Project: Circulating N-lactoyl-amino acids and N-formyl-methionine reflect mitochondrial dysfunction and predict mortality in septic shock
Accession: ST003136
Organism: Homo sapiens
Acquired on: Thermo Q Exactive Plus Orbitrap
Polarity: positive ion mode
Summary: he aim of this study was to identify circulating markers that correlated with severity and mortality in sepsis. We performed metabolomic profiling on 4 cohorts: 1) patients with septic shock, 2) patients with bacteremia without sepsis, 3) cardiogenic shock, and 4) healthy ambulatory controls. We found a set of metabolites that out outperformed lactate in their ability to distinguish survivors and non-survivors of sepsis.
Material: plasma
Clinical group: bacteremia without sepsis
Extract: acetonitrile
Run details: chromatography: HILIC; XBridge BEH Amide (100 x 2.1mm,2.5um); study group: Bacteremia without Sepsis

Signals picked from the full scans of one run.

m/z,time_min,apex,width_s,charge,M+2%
125.000,1.54,9.5e5,11,-,-
758.569,1.56,2.8e8,7,1,28
786.599,1.56,5.7e7,8,1,15
84.284,1.56,1.8e7,5,-,-
87.398,1.56,3.1e6,7,-,-
184.073,1.56,2.9e6,14,1,-
772.583,1.56,2.7e6,8,1,22
744.553,1.56,2.3e6,8,1,-
730.537,1.56,1.9e6,6,1,-
87.509,1.56,1.3e6,6,-,-
137.071,1.56,9.6e5,31,-,-
732.553,1.58,7.9e6,7,1,-
247.144,1.58,6.7e6,6,1,-
84.507,1.58,2.9e6,6,-,-
84.619,1.58,1.4e6,7,-,-
746.567,1.58,1.3e6,7,1,20
114.091,1.60,1.7e6,5,-,-
758.626,1.60,1.3e6,9,-,-
256.169,1.62,2.3e7,5,1,-
167.085,1.62,2.0e7,6,1,1
703.574,1.62,1.4e7,6,1,10
84.284,1.62,1.2e7,5,-,-
403.360,1.62,1.1e7,6,1,-
207.149,1.62,1.0e7,6,1,-
701.558,1.62,9.9e6,6,1,-
426.357,1.62,4.6e6,5,1,-
675.543,1.62,4.2e6,6,1,11
729.589,1.62,4.1e6,6,1,-
400.342,1.62,3.4e6,6,1,-
424.341,1.62,2.2e6,5,1,-
550.196,1.62,1.9e6,6,1,-
731.604,1.62,1.8e6,6,1,-
811.664,1.62,1.7e6,6,1,-
689.558,1.62,1.6e6,6,1,-
398.326,1.62,1.2e6,6,1,-
381.367,1.64,1.4e7,5,1,2
316.154,1.64,2.2e6,7,1,-
372.310,1.64,9.9e5,5,1,-
785.649,1.64,9.8e5,6,-,-
568.339,1.66,2.8e6,6,1,-
370.295,1.66,2.6e6,6,1,-
299.139,1.66,1.5e6,6,1,-
583.254,1.66,1.5e6,6,1,-
524.371,1.68,2.3e7,7,1,6
358.295,1.68,1.6e6,6,1,-
522.355,1.70,1.8e7,5,1,-
544.339,1.70,9.1e6,6,1,-
368.279,1.70,2.2e6,5,1,-
510.355,1.70,1.6e6,6,1,-
546.355,1.70,1.4e6,7,1,-
356.279,1.70,1.2e6,6,1,-
542.323,1.70,9.3e5,6,1,-
496.339,1.72,1.2e8,6,1,5
535.196,1.72,7.5e7,6,1,3
518.170,1.72,4.2e7,6,1,3
520.339,1.72,2.6e7,6,1,-
160.042,1.72,2.5e6,7,1,-
344.279,1.72,2.0e6,5,1,-
526.292,1.72,1.8e6,6,1,-
115.050,1.72,1.6e6,6,-,-
342.263,1.74,2.6e6,6,1,-
494.324,1.74,2.1e6,6,1,-
502.292,1.74,1.7e6,6,1,-
482.324,1.74,1.2e6,8,1,-
478.292,1.78,1.1e6,7,1,-
216.069,1.80,5.2e6,14,1,4
177.102,1.82,1.3e7,9,1,1
179.118,1.84,3.9e6,8,1,-
403.360,1.84,2.6e6,6,1,4
122.096,1.84,1.4e6,9,1,-
100.076,1.86,1.2e7,10,1,-
256.096,1.86,1.2e7,10,1,1
381.367,1.88,3.8e6,8,1,4
207.058,1.92,2.8e6,17,1,4
272.164,1.92,2.6e6,26,1,-
376.096,1.92,9.2e5,32,1,-
283.175,1.94,3.7e6,14,1,-
300.201,2.00,8.2e6,14,1,-
327.201,2.00,3.5e6,15,1,-
239.149,2.00,2.0e6,13,1,-
143.081,2.02,3.8e7,13,1,-
344.227,2.02,2.6e7,15,1,2
388.254,2.02,2.1e7,17,1,3
432.280,2.02,8.0e6,18,1,4
476.306,2.02,3.9e6,19,1,4
201.134,2.04,1.1e6,12,1,-
165.063,2.06,1.4e6,11,1,-
301.060,2.07,2.6e7,20,1,4
185.128,2.07,8.3e6,12,1,-
233.165,2.07,4.4e6,14,1,1
818.222,2.15,1.2e6,20,1,-
576.222,2.19,6.5e6,38,1,5
540.151,2.21,2.8e6,34,1,-
524.371,2.23,6.9e6,27,1,5
544.339,2.23,2.2e6,27,1,-
153.066,2.27,2.5e6,14,1,-
522.355,2.29,4.2e6,24,1,-
169.097,2.33,1.2e6,18,-,-
496.339,2.35,3.8e7,24,1,4
520.339,2.35,7.6e6,25,1,-
